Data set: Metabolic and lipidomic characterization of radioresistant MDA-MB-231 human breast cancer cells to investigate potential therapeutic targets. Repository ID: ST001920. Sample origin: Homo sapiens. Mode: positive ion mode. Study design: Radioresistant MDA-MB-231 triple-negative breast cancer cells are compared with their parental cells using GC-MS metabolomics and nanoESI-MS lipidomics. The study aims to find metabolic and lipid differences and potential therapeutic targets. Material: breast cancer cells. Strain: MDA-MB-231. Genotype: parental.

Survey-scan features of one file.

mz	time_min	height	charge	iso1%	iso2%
808.6	0.01	2.8e4	-	-	-
686.2	0.01	2.1e4	-	-	-
671.9	0.01	1.8e4	-	-	-
758.0	0.02	2.6e4	-	-	-
798.7	0.02	2.0e4	-	-	-
626.8	0.02	2.2e4	-	-	-
584.8	0.02	1.7e4	-	-	-
640.1	0.02	1.7e4	-	-	-
792.7	0.02	1.6e4	-	-	-
623.1	0.02	2.0e4	-	-	-
1035.6	0.03	1.8e4	-	-	-
806.2	0.03	1.7e4	-	-	-
769.4	0.03	1.7e4	-	-	-
758.3	0.03	3.0e4	-	-	-
508.6	0.03	2.3e4	-	-	-
815.8	0.03	2.0e4	-	-	-
624.8	0.03	1.8e4	-	-	-
719.9	0.03	2.0e4	-	-	-
1039.3	0.03	1.8e4	-	-	-
1008.7	0.03	1.7e4	-	-	-
783.6	0.03	2.1e4	-	-	-
1036.8	0.04	2.4e4	-	-	-
798.4	0.04	2.3e4	-	-	-
831.9	0.04	2.2e4	-	-	-
816.6	0.04	2.2e4	-	-	-
773.2	0.04	1.7e4	-	-	-
894.6	0.04	1.7e4	-	-	-
1169.4	0.04	1.7e4	-	-	-
1044.0	0.04	1.7e4	-	-	-
730.5	0.04	1.6e4	-	-	-
704.7	0.04	1.6e4	-	-	-
1058.6	0.04	1.6e4	-	-	-
508.7	0.04	3.0e4	-	-	-
624.8	0.04	2.3e4	-	-	-
812.8	0.04	1.8e4	-	-	-
1071.8	0.04	1.6e4	-	-	-
720.6	0.04	3.0e4	-	-	-
782.6	0.04	2.7e4	-	-	-
790.1	0.04	2.5e4	-	-	-
1015.0	0.04	1.8e4	-	-	-
